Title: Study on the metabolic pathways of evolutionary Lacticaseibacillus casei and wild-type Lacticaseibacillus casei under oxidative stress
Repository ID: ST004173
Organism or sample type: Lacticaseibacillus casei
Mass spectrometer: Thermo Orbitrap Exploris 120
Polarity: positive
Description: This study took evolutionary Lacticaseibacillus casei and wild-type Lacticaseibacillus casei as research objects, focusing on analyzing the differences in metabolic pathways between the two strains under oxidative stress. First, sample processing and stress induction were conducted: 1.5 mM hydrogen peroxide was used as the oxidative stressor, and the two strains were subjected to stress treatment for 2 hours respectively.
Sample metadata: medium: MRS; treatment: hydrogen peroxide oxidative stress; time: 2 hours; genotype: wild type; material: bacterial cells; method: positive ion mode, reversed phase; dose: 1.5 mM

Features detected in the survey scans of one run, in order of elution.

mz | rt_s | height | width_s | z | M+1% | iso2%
394.711 | 200 | 6.9e6 | 2 | 2 | 39 | -
548.749 | 200 | 6.3e6 | 2 | 2 | 50 | -
293.148 | 200 | 4.6e6 | 2 | 2 | 32 | -
237.123 | 200 | 4.4e6 | 2 | - | - | -
326.171 | 200 | 3.8e6 | 2 | - | - | -
235.108 | 200 | 3.1e6 | 2 | - | - | -
366.201 | 200 | 2.4e6 | 2 | - | - | -
741.381 | 200 | 2.3e6 | 3 | - | - | -
432.280 | 200 | 2.3e6 | 3 | - | - | -
507.212 | 200 | 1.4e7 | 2 | 1 | 21 | -
785.879 | 200 | 5.9e6 | 2 | 2 | 97 | -
584.284 | 200 | 3.1e6 | 3 | 2 | 61 | -
863.054 | 200 | 2.3e6 | 3 | 3 | 142 | -
451.219 | 200 | 2.1e6 | 6 | - | - | -
614.315 | 200 | 2.0e6 | 3 | - | - | -
529.298 | 201 | 1.3e7 | 2 | 1 | 23 | -
857.090 | 201 | 9.9e6 | 2 | 3 | 153 | -
404.249 | 201 | 5.5e6 | 3 | 1 | 17 | -
580.273 | 201 | 5.0e6 | 2 | - | - | -
292.192 | 201 | 3.7e6 | 3 | - | - | -
672.826 | 201 | 3.2e6 | 3 | 2 | 70 | -
823.740 | 201 | 3.1e6 | 3 | 3 | 125 | -
335.698 | 201 | 2.4e6 | 2 | - | - | -
650.283 | 201 | 2.1e6 | 2 | 2 | 82 | -
736.856 | 201 | 2.0e6 | 2 | - | - | -
300.200 | 201 | 1.3e7 | 2 | 2 | 38 | -
349.184 | 201 | 9.0e6 | 2 | 1 | 15 | -
373.681 | 201 | 6.1e6 | 2 | 2 | 37 | -
284.186 | 201 | 4.3e6 | 2 | 3 | 49 | -
389.254 | 201 | 3.5e6 | 3 | 3 | 41 | -
388.254 | 201 | 3.0e6 | 2 | - | - | -
541.299 | 201 | 2.8e6 | 2 | - | - | -
292.443 | 201 | 2.5e6 | 3 | - | - | -
597.811 | 201 | 2.4e6 | 2 | 2 | 69 | -
287.161 | 201 | 2.3e6 | 3 | 2 | 38 | -
659.327 | 201 | 2.2e6 | 2 | 2 | 60 | -
425.775 | 201 | 2.2e6 | 2 | 2 | 54 | -
478.929 | 201 | 2.0e6 | 2 | 3 | 58 | -
511.288 | 201 | 7.2e6 | 2 | 1 | 24 | -
295.165 | 201 | 5.3e6 | 2 | 1 | 21 | -
608.341 | 201 | 3.2e6 | 2 | - | - | -
436.230 | 201 | 3.1e6 | 3 | - | - | -
753.404 | 201 | 3.0e6 | 3 | 2 | 90 | -
728.858 | 201 | 2.0e6 | 3 | 2 | 108 | -
704.330 | 201 | 1.9e6 | 2 | 2 | 68 | -
865.447 | 201 | 1.9e6 | 2 | - | - | -
739.850 | 202 | 1.3e7 | 2 | 2 | 80 | -
634.284 | 202 | 5.8e6 | 2 | 1 | 45 | -
204.136 | 202 | 3.9e6 | 3 | 2 | 28 | -
553.335 | 202 | 3.0e6 | 2 | - | - | -
899.776 | 202 | 2.6e6 | 2 | 3 | 83 | -
871.455 | 202 | 2.3e6 | 2 | 1 | 43 | -
445.193 | 202 | 2.3e6 | 3 | - | - | -
306.145 | 202 | 2.3e6 | 2 | - | - | -
277.171 | 202 | 2.1e6 | 2 | - | - | -
417.194 | 202 | 2.0e6 | 2 | - | - | -
294.861 | 202 | 1.5e7 | 3 | 3 | 49 | -
525.304 | 202 | 7.2e6 | 2 | 1 | 28 | -
435.225 | 202 | 4.6e6 | 3 | - | - | -
771.864 | 202 | 3.4e6 | 3 | 2 | 86 | -
276.134 | 202 | 3.1e6 | 2 | - | - | -
490.757 | 202 | 2.7e6 | 2 | 2 | 49 | -
352.187 | 202 | 2.6e6 | 3 | - | - | -
921.933 | 202 | 2.2e6 | 3 | 2 | 87 | -
818.407 | 202 | 2.0e6 | 3 | 3 | 97 | -
525.268 | 202 | 1.3e7 | 2 | 1 | 25 | -
557.330 | 202 | 1.1e7 | 2 | 1 | 31 | -
640.811 | 202 | 7.6e6 | 2 | 2 | 72 | -
278.161 | 202 | 4.5e6 | 2 | 2 | 36 | -
836.938 | 202 | 4.3e6 | 3 | 2 | 98 | -
441.788 | 202 | 4.2e6 | 2 | 2 | 50 | -
559.310 | 202 | 2.7e6 | 2 | - | - | -
500.309 | 202 | 2.5e6 | 2 | - | - | -
723.405 | 202 | 2.4e6 | 2 | - | - | -
577.300 | 202 | 2.3e6 | 5 | - | - | -
647.825 | 202 | 2.1e6 | 2 | 2 | 58 | -
474.227 | 203 | 6.2e6 | 3 | 2 | 64 | -
947.448 | 203 | 5.8e6 | 2 | 1 | 53 | 20
403.255 | 203 | 5.3e6 | 2 | - | - | -
600.336 | 203 | 3.9e6 | 2 | 1 | 21 | -
493.232 | 203 | 3.2e6 | 2 | - | - | -
913.935 | 203 | 2.7e6 | 3 | 2 | 99 | -
407.239 | 203 | 2.5e6 | 3 | - | - | -
752.894 | 203 | 2.5e6 | 2 | 1 | 54 | -
796.383 | 203 | 2.1e6 | 3 | 1 | 39 | -
551.761 | 203 | 2.1e6 | 3 | 2 | 105 | -
555.245 | 203 | 9.5e6 | 4 | 1 | 31 | 9
580.765 | 203 | 6.4e6 | 3 | 2 | 71 | -
524.775 | 203 | 5.0e6 | 2 | - | - | -
560.293 | 203 | 3.5e6 | 2 | 2 | 52 | -
202.180 | 203 | 2.7e6 | 1 | - | - | -
417.235 | 203 | 2.5e6 | 9 | - | - | -
358.208 | 203 | 2.1e6 | 2 | - | - | -
249.123 | 203 | 2.0e6 | 2 | - | - | -
433.205 | 203 | 7.0e6 | 2 | 1 | 21 | -
780.426 | 203 | 6.0e6 | 2 | 1 | 44 | -
404.222 | 203 | 5.0e6 | 2 | 2 | 43 | -
807.437 | 203 | 4.8e6 | 2 | 1 | 38 | -
735.332 | 203 | 4.2e6 | 3 | - | - | -
541.262 | 203 | 4.0e6 | 2 | 2 | 64 | -
